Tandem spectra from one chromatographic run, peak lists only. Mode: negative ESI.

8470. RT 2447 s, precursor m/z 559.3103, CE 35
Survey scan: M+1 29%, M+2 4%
253.249 8
277.298 61
512.902 100

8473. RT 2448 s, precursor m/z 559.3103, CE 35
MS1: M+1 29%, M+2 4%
253.223 5
254.170 3
277.296 22
278.333 31
513.857 100

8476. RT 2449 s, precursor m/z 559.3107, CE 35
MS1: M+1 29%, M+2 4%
253.221 8
277.238 64
512.931 100

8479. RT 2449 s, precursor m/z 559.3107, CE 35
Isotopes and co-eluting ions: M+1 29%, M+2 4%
253.165 6
254.106 4
277.226 22
278.283 41
513.189 22
514.059 100

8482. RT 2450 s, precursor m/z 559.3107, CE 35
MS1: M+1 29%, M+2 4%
253.192 10
277.251 69
512.376 17
513.003 100

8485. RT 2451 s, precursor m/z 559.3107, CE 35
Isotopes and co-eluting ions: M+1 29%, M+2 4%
253.167 6
254.209 3
277.198 24
278.343 40
513.458 34
514.083 100

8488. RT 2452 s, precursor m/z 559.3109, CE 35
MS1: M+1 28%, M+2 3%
253.175 8
277.267 64
512.359 19
513.020 100

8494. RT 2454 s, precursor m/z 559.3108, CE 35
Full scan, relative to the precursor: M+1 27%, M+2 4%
253.108 6
277.225 59
512.175 10
512.979 100

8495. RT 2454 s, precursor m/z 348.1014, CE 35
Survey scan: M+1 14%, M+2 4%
207.131 100
304.057 85

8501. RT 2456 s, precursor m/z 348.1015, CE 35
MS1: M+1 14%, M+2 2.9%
207.051 100
304.059 80

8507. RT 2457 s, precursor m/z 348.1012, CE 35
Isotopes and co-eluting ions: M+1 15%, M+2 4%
207.090 100
304.054 80

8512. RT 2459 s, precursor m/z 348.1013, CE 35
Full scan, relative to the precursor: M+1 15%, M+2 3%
207.127 100
304.143 83

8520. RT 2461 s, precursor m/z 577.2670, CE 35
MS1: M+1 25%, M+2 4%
165.020 5
183.096 5
207.026 10
225.041 100
243.048 17
277.217 18
299.048 58
317.099 4

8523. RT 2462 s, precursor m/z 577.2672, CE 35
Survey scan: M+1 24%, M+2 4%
165.015 3
183.074 4
207.072 9
224.966 100
243.090 12
277.222 20
299.090 52
317.017 5

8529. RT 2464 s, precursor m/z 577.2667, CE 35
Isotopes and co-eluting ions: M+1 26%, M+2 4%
165.041 4
183.063 3
207.108 7
224.993 100
243.116 11
277.266 18
299.082 53
317.126 6

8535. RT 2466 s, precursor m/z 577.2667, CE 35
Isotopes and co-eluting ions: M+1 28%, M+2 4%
165.070 4
206.976 8
224.969 100
243.070 10
277.290 17
299.049 47
317.185 7

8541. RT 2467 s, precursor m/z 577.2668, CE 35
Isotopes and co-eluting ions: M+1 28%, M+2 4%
165.082 4
183.065 4
207.081 9
224.990 100
243.015 12
277.234 16
299.123 50
317.140 8

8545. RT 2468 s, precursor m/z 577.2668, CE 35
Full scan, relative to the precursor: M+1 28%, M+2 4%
165.065 4
183.039 3
207.001 8
224.971 100
225.986 22
243.049 15
244.085 3
277.241 16
278.316 10
299.023 41
300.106 16
317.127 5

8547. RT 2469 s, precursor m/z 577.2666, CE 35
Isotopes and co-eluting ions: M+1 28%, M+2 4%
164.989 5
183.102 4
207.123 10
225.016 100
243.050 13
277.317 24
299.095 55
317.096 7

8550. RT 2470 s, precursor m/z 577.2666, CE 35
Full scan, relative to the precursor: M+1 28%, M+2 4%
164.970 5
183.047 4
207.040 8
224.957 100
226.122 15
243.142 13
277.221 16
278.349 7
299.061 43
300.136 10
317.130 5

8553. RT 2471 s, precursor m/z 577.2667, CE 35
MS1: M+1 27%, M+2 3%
164.970 5
182.956 5
206.988 10
225.028 100
243.017 15
277.218 22
299.053 51
317.089 7

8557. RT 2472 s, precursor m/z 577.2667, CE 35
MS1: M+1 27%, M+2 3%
165.062 4
182.986 4
207.094 12
224.994 100
226.019 27
243.099 13
277.197 14
278.268 13
299.036 46
300.032 17
317.119 7

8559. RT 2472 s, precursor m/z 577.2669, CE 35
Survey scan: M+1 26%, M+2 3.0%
165.037 4
207.041 8
225.043 100
243.067 11
277.278 21
299.075 51
317.151 6

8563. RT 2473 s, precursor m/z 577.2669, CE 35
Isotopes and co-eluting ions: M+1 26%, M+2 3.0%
165.018 4
183.019 4
207.036 10
225.036 100
226.008 34
226.928 3
243.122 16
277.250 14
278.288 17
299.066 44
300.082 23
317.001 5
318.065 4

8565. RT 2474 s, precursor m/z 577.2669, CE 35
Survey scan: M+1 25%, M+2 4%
165.059 3
183.041 4
207.017 10
225.092 100
243.130 13
277.269 19
299.115 55
317.061 5

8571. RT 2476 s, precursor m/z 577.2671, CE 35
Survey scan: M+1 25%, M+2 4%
165.078 4
183.051 3
207.133 9
224.981 100
243.059 11
277.212 17
299.096 53
317.045 5

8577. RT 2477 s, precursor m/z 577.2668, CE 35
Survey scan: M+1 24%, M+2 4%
207.076 13
225.077 100
243.066 13
277.241 20
298.987 51
317.144 5

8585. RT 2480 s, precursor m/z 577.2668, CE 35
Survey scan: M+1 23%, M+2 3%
165.082 6
183.003 6
207.069 11
225.035 100
243.168 11
277.278 26
299.054 57
317.173 5
521.526 4

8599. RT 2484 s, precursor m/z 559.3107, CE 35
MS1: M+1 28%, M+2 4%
253.220 6
277.309 51
512.471 24
513.127 100

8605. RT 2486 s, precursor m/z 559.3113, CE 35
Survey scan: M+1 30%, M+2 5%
253.118 6
277.299 45
512.934 100

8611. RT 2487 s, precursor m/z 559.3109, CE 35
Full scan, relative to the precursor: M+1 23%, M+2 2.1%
253.190 8
277.227 52
512.379 21
513.004 100

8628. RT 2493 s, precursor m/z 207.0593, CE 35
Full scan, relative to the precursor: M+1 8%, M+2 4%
74.029 38
163.097 3
173.100 100
189.162 7

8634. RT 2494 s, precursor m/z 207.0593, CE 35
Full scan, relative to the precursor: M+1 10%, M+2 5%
74.036 45
134.079 4
161.042 4
163.072 7
173.126 100
189.138 10

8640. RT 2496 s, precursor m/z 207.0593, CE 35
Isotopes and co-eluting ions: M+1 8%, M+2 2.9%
74.047 45
83.977 3
173.120 100
189.017 10

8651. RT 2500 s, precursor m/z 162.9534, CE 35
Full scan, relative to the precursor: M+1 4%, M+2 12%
119.055 6
125.003 100
126.981 100
131.072 5

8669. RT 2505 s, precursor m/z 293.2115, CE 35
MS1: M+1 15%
171.124 31
185.226 5
275.198 100

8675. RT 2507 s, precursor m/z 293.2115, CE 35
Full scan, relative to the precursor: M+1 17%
171.119 32
185.217 6
235.219 3
275.229 100

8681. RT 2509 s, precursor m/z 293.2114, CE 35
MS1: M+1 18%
171.119 29
185.135 4
211.261 3
235.180 3
275.267 100

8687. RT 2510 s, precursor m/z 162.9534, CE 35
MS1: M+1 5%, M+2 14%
125.000 86
127.055 100
135.150 11
142.958 9

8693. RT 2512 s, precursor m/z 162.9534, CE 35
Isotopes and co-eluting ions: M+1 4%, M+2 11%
118.982 9
125.008 100
127.039 68

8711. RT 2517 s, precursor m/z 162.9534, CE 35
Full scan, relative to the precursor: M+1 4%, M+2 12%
120.977 5
125.021 100
126.976 52
133.907 5

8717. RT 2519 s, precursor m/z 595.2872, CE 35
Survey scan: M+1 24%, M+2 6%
223.067 32
241.040 61
259.085 4
279.245 37
315.022 100
333.070 10

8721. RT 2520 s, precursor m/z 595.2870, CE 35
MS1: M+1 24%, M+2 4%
223.102 31
241.024 58
259.081 4
279.334 34
315.112 100
333.137 11

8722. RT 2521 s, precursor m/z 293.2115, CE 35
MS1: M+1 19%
181.194 7
195.169 63
196.199 14
205.250 30
223.155 15
224.215 20
231.254 9
239.276 3
249.221 17
255.891 3
265.195 13
275.228 100

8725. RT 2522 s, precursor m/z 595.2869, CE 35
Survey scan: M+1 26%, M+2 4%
223.098 33
241.114 59
279.249 41
315.033 100
333.007 11
415.185 3

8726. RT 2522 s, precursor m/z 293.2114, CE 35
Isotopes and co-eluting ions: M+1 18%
113.108 11
181.206 6
195.153 61
196.193 15
205.202 28
223.165 15
224.143 23
231.228 10
239.164 5
249.280 19
265.228 13
275.271 100

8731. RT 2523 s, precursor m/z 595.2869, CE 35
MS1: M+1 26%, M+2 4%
223.062 34
241.080 58
315.033 100
333.099 13

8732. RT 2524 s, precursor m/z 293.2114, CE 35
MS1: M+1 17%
113.153 11
181.206 7
195.163 62
196.240 17
205.223 29
223.185 15
224.232 17
231.283 9
239.267 4
249.289 15
265.318 11
275.159 100

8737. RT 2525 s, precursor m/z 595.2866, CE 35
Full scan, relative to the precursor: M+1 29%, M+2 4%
223.056 31
241.065 59
259.066 3
279.297 35
315.023 100
333.096 10

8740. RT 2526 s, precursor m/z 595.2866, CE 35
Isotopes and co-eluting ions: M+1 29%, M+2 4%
223.017 38
224.114 6
241.039 70
242.123 15
259.133 4
279.286 27
280.299 28
315.086 100
316.145 36
333.090 10
334.099 4

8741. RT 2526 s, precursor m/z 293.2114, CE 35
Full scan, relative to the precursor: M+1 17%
177.200 6
179.230 27
181.200 8
195.116 75
196.195 21
205.241 36
223.102 16
224.160 23
231.286 8
233.216 5
239.191 5
249.290 21
257.178 3
265.304 15
275.260 100

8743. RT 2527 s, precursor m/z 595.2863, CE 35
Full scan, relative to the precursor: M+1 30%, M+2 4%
223.039 31
241.029 60
279.320 33
315.172 100
333.096 12

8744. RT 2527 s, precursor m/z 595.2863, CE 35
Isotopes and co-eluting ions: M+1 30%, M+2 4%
223.047 35
224.075 4
241.023 66
242.020 11
279.225 27
280.274 19
315.042 100
316.086 24
333.037 11

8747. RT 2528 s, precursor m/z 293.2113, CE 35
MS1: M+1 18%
113.114 10
179.209 25
181.225 7
195.176 59
196.139 15
205.242 27
223.211 12
224.194 21
231.137 9
239.195 7
249.245 17
255.791 3
265.322 11
275.299 100

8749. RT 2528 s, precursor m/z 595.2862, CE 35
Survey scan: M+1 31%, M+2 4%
223.079 28
240.973 54
279.188 33
315.070 100
333.073 7

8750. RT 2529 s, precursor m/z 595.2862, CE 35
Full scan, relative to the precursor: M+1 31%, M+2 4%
222.998 32
224.083 6
241.020 64
242.005 8
279.234 26
280.344 17
315.081 100
316.048 22
333.057 10

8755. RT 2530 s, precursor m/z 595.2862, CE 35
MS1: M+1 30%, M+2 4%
222.954 31
241.016 63
259.151 3
279.294 34
315.026 100
333.100 9

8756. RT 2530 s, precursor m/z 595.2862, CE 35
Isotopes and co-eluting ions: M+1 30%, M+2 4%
222.999 33
241.021 64
242.094 6
279.242 29
280.222 12
315.074 100
316.046 14
333.091 11
415.150 3

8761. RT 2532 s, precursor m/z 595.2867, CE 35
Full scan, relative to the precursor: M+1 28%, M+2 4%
222.986 33
241.123 60
258.955 3
279.339 42
315.052 100
333.085 11

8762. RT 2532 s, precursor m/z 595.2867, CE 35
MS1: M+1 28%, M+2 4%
223.049 37
224.045 4
241.070 68
242.103 9
279.289 29
280.310 23
315.054 100
316.058 26
333.122 11
334.099 3
415.216 4

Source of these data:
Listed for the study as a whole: Jatropha curcas, blank sample
Mass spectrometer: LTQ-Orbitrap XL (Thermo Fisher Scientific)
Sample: organism: Jatropha curcas; isolate: KDRI2022_SE15_JC0001; dev stage: stage 1 (female flower-buds)
Dataset: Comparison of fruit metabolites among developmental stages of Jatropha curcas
